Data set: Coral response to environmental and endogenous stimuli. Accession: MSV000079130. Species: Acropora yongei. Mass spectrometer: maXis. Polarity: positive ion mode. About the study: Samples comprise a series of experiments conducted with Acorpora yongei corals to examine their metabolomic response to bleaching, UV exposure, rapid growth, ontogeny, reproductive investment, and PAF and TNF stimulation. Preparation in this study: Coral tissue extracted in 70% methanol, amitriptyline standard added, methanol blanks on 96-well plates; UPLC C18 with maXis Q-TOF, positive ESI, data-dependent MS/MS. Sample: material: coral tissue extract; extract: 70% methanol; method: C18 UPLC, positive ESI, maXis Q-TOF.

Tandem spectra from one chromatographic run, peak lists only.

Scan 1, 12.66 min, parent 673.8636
158.964|0.40
174.939|0.22
200.952|0.79
226.952|1.00
239.963|0.23
265.960|0.94
265.999|0.22
268.951|0.35
336.931|0.40
353.280|0.26
362.919|0.35
370.888|0.21
401.936|0.25
430.908|0.22

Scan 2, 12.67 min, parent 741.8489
129.992|0.24
158.966|0.21
197.970|0.14
200.952|0.22
226.951|1.00
265.962|0.83
336.926|0.48
362.929|0.18
401.938|0.34
404.910|0.37
430.916|0.24
436.873|0.16
472.908|0.25
608.900|0.15

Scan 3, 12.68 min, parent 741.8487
200.952|0.63
216.923|0.20
226.954|1.00
265.964|0.88
294.951|0.23
336.924|0.36
383.165|0.22
401.942|0.56
404.918|0.46
430.925|0.33
472.896|0.35
498.904|0.24
544.850|0.24
650.880|0.23

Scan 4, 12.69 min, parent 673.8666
129.992|0.13
158.963|0.30
197.974|0.13
200.954|0.65
226.949|1.00
265.964|0.97
283.148|0.13
305.139|0.17
334.093|0.14
336.930|0.33
362.928|0.29
394.296|0.14
404.918|0.22
671.671|0.14

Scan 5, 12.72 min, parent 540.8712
106.950|0.15
106.964|0.13
129.984|0.30
134.999|0.13
158.965|0.26
172.126|0.16
173.072|0.15
197.975|0.23
200.951|1.00
226.954|0.54
265.956|0.25
270.971|0.13
296.180|0.13
409.253|0.18

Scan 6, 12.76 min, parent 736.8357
158.960|0.08
226.952|1.00
235.132|0.06
294.940|0.19
347.247|0.07
362.926|0.23
394.874|0.09
395.903|0.07
430.914|0.39
498.904|0.11
566.886|0.10
634.876|0.10
702.874|0.18
703.895|0.06

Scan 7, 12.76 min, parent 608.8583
129.989|0.20
135.008|0.19
158.965|0.29
200.952|1.00
211.095|0.17
226.950|0.64
227.952|0.18
242.052|0.25
265.963|0.35
270.975|0.37
336.925|0.27
339.928|0.17
381.935|0.18
415.272|0.18

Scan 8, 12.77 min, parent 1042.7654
226.950|1.00
226.994|0.25
362.924|0.68
430.916|0.93
498.901|0.85
499.002|0.22
566.889|0.90
634.878|0.87
702.864|0.68
703.867|0.47
770.858|0.91
771.875|0.27
838.846|0.48
906.827|0.23

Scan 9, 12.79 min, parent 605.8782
128.955|0.19
129.988|0.30
161.092|0.17
181.027|0.18
197.975|0.28
200.953|0.72
226.951|0.95
239.965|0.20
265.959|1.00
266.969|0.17
270.978|0.20
336.930|0.27
362.981|0.17
605.882|0.17

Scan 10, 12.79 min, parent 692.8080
158.959|0.19
159.967|0.18
198.962|0.19
218.916|0.35
226.952|1.00
227.949|0.23
284.908|0.20
294.945|0.21
352.901|0.39
404.904|0.25
422.887|0.25
472.898|0.22
479.128|0.22
548.879|0.19

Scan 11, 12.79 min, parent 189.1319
94.064|0.11
133.172|0.13
134.098|1.00
135.103|0.14
145.087|0.12
147.100|0.11
148.115|0.13
149.120|0.62
150.126|0.09
159.093|0.12
160.116|0.11
171.093|0.12
173.104|0.08
174.128|0.09

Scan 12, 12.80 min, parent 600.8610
90.980|0.09
135.002|0.09
158.966|0.25
226.952|1.00
227.954|0.15
228.949|0.09
290.173|0.08
293.140|0.09
294.941|0.11
362.926|0.46
430.913|0.34
462.880|0.08
498.904|0.08
532.906|0.09

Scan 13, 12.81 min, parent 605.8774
90.980|0.18
129.988|0.22
158.965|0.19
200.953|0.68
221.973|0.16
226.951|0.56
232.894|0.17
243.959|0.17
265.964|1.00
310.926|0.17
336.928|0.36
420.890|0.16
509.841|0.19
603.440|0.19

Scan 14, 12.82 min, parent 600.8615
158.963|0.34
226.952|1.00
294.941|0.30
309.143|0.12
362.928|0.69
363.930|0.24
395.894|0.14
430.916|0.42
430.978|0.14
431.920|0.21
432.346|0.12
498.900|0.31
502.865|0.12
566.880|0.18

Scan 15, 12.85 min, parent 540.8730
129.986|0.10
132.987|0.11
158.967|0.20
174.941|0.16
197.977|0.10
199.134|0.15
200.954|1.00
226.954|0.28
265.967|0.11
266.984|0.09
310.931|0.10
337.932|0.12
382.185|0.13
540.873|0.10

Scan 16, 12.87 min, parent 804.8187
216.921|0.12
226.953|1.00
294.952|0.13
362.932|0.37
363.937|0.14
430.917|0.32
430.988|0.13
437.737|0.13
472.905|0.11
498.907|0.20
499.919|0.13
566.894|0.23
634.881|0.31
634.918|0.12

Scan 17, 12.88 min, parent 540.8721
107.966|0.14
129.985|0.12
132.988|0.24
135.004|0.13
158.962|0.13
159.968|0.14
197.974|0.29
200.952|1.00
201.967|0.13
202.987|0.12
226.951|0.24
265.965|0.12
270.950|0.14
372.091|0.14

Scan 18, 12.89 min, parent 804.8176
158.964|0.26
226.952|1.00
227.956|0.16
294.939|0.23
362.926|0.62
393.297|0.14
430.913|0.76
498.905|0.19
500.904|0.17
566.887|0.44
569.877|0.14
695.876|0.16
702.866|0.17
770.851|0.19

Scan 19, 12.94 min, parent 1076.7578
158.985|0.18
202.981|0.18
226.978|1.00
227.977|0.15
430.958|0.31
487.400|0.17
498.943|0.17
663.622|0.16
936.884|0.17
941.953|0.20
945.949|0.19
987.659|0.18
1008.913|0.17
1018.361|0.18

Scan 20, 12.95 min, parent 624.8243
158.977|0.24
200.971|0.13
208.965|0.15
216.948|0.35
218.943|0.17
226.974|1.00
269.916|0.14
285.049|0.15
286.988|0.18
338.965|0.14
381.348|0.14
438.242|0.15
535.184|0.14
594.401|0.17

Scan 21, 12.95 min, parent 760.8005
158.982|0.26
200.110|0.18
216.941|0.29
218.947|0.16
226.974|1.00
336.962|0.30
352.937|0.21
362.969|0.16
420.932|0.36
430.971|0.24
434.924|0.16
540.926|0.17
540.952|0.22
570.922|0.27

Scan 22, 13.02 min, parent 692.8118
158.989|0.21
181.111|0.15
195.129|0.15
200.984|0.35
216.958|0.29
226.985|1.00
227.989|0.16
294.988|0.18
336.978|0.28
352.950|0.25
362.984|0.42
404.986|0.14
472.994|0.21
690.711|0.14

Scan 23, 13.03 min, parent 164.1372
91.060|0.06
100.897|0.07
108.093|0.07
117.081|0.07
119.086|0.07
120.087|0.11
121.100|0.09
122.091|0.10
134.105|0.65
135.112|1.00
137.092|0.07
148.121|0.34
149.130|0.34
150.102|0.06

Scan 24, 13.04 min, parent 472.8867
90.980|0.27
129.997|0.27
131.148|0.36
135.011|0.48
158.973|0.53
199.066|0.34
200.067|0.20
200.963|1.00
201.966|0.26
226.974|0.18
229.967|0.33
237.120|0.22
264.937|0.24
470.775|0.19

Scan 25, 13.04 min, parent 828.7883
158.974|0.37
226.964|1.00
352.917|0.34
362.950|0.24
362.956|0.41
401.957|0.23
404.953|0.26
420.904|0.61
422.906|0.37
430.940|0.36
472.923|0.32
488.897|0.39
488.924|0.36
608.919|0.34

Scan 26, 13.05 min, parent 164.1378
103.058|0.10
107.074|0.18
116.059|0.10
119.055|0.08
120.081|0.32
121.085|0.16
122.095|0.11
134.097|1.00
135.105|0.96
136.108|0.23
146.094|0.08
147.102|0.08
148.111|0.22
149.120|0.45

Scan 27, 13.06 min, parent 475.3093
130.988|0.35
158.960|0.28
183.098|0.39
189.054|0.31
200.954|0.85
226.950|1.00
230.124|0.29
243.933|0.37
270.138|0.45
273.178|0.34
293.155|0.33
310.931|0.40
333.174|0.38
473.328|0.35

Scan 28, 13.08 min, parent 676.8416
158.966|0.24
200.952|0.25
226.951|0.72
265.976|0.25
336.927|1.00
362.925|0.23
404.913|0.99
419.794|0.20
430.919|0.29
454.973|0.22
472.903|0.69
498.916|0.20
540.882|0.29
583.875|0.24

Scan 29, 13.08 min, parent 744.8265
200.952|0.26
226.949|0.38
242.924|0.47
294.937|0.36
336.926|0.45
378.908|0.35
404.917|0.55
469.929|0.46
472.901|1.00
473.897|0.22
537.918|0.34
540.894|0.45
608.884|0.24
676.855|0.23

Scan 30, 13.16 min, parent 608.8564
129.990|0.05
158.965|0.18
200.952|1.00
202.957|0.05
226.953|0.24
242.924|0.09
265.951|0.05
270.975|0.10
310.927|0.05
336.928|0.20
337.935|0.05
362.930|0.06
378.908|0.10
404.906|0.07

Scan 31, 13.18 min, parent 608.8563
113.139|0.06
158.961|0.10
176.945|0.05
200.952|1.00
201.955|0.06
226.949|0.34
227.951|0.04
242.924|0.06
298.909|0.05
308.889|0.04
310.923|0.07
336.926|0.23
378.919|0.09
447.908|0.07

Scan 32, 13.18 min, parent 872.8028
158.966|0.25
226.950|1.00
294.938|0.22
295.940|0.11
362.927|0.43
430.913|0.80
498.890|0.25
560.855|0.11
566.888|0.23
634.875|0.17
672.867|0.11
702.866|0.14
770.836|0.17
838.844|0.23

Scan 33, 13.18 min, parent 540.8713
90.973|0.08
158.964|0.19
162.943|0.09
174.956|0.10
182.112|0.09
200.951|1.00
202.958|0.13
226.952|0.44
242.924|0.13
270.976|0.09
308.974|0.07
310.929|0.06
311.010|0.07
336.926|0.10

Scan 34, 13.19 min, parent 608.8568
106.952|0.06
158.964|0.13
174.942|0.07
200.952|1.00
226.951|0.27
227.955|0.10
268.932|0.06
270.977|0.06
298.912|0.06
306.891|0.06
336.930|0.26
378.915|0.11
380.930|0.06
404.934|0.06

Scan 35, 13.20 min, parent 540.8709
106.948|0.05
140.075|0.06
158.964|0.13
179.072|0.07
184.824|0.06
200.951|1.00
202.951|0.05
226.950|0.36
228.962|0.05
238.906|0.06
242.927|0.10
328.142|0.05
421.138|0.05
538.724|0.08

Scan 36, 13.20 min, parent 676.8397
158.965|0.12
200.952|1.00
226.950|0.48
236.907|0.06
242.923|0.10
268.940|0.11
272.937|0.07
336.929|0.41
362.923|0.14
378.916|0.18
404.913|0.16
430.909|0.08
442.880|0.10
498.899|0.06

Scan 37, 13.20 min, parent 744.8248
158.962|0.26
174.939|0.11
200.952|0.52
226.950|0.50
242.925|0.21
288.913|0.11
294.936|0.11
336.927|1.00
357.917|0.11
362.925|0.25
404.919|0.17
430.910|0.23
498.903|0.14
582.867|0.16

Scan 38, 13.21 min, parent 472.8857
107.969|0.23
158.965|0.52
167.103|0.33
174.948|0.43
200.950|1.00
226.953|0.33
242.937|0.21
264.938|0.25
268.128|0.21
306.851|0.21
320.893|0.21
328.074|0.21
352.169|0.26
377.265|0.26

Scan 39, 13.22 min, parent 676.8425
158.962|0.20
200.951|1.00
226.948|0.45
242.926|0.15
254.981|0.11
265.960|0.17
288.923|0.16
304.911|0.13
334.914|0.17
336.927|0.31
337.929|0.11
403.855|0.14
430.919|0.17
674.405|0.11

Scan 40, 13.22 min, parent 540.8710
158.984|0.11
174.950|0.21
198.953|0.11
198.972|0.11
200.953|1.00
220.933|0.19
226.949|0.52
242.923|0.11
244.950|0.13
254.930|0.10
256.897|0.10
262.939|0.11
288.924|0.14
306.892|0.11

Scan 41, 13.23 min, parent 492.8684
106.952|0.12
128.950|0.11
158.962|0.12
220.932|1.00
221.930|0.10
248.903|0.10
271.898|0.10
288.921|0.41
289.907|0.11
290.907|0.09
310.921|0.14
364.897|0.10
420.905|0.09
491.198|0.09

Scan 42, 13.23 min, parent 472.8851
129.987|0.20
158.964|0.29
159.967|0.27
174.951|0.38
189.091|0.21
194.935|0.23
200.951|1.00
202.967|0.17
226.951|0.29
242.936|0.22
262.920|0.23
274.920|0.17
415.703|0.22
432.154|0.18

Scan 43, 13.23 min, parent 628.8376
158.962|0.15
201.965|0.07
220.934|0.21
226.949|0.21
242.942|0.07
277.893|0.08
288.920|1.00
289.927|0.11
329.874|0.07
336.679|0.08
356.907|0.12
362.942|0.07
404.936|0.11
424.892|0.11

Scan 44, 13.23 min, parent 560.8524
158.964|0.10
200.948|0.05
220.933|0.45
221.933|0.14
222.939|0.06
226.952|0.09
249.145|0.06
280.894|0.06
287.193|0.05
288.921|1.00
289.928|0.06
330.910|0.10
356.904|0.10
420.880|0.05

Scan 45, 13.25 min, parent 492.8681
216.936|0.06
220.933|1.00
222.930|0.06
226.952|0.07
238.940|0.06
239.964|0.06
278.916|0.05
288.920|0.17
289.907|0.11
328.876|0.07
330.864|0.06
354.910|0.06
376.062|0.07
378.904|0.07

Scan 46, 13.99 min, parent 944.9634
92.957|0.58
233.127|0.72
698.332|1.00
805.225|0.58
811.772|0.70
816.679|0.67
828.809|0.28
844.773|0.84
862.601|0.61
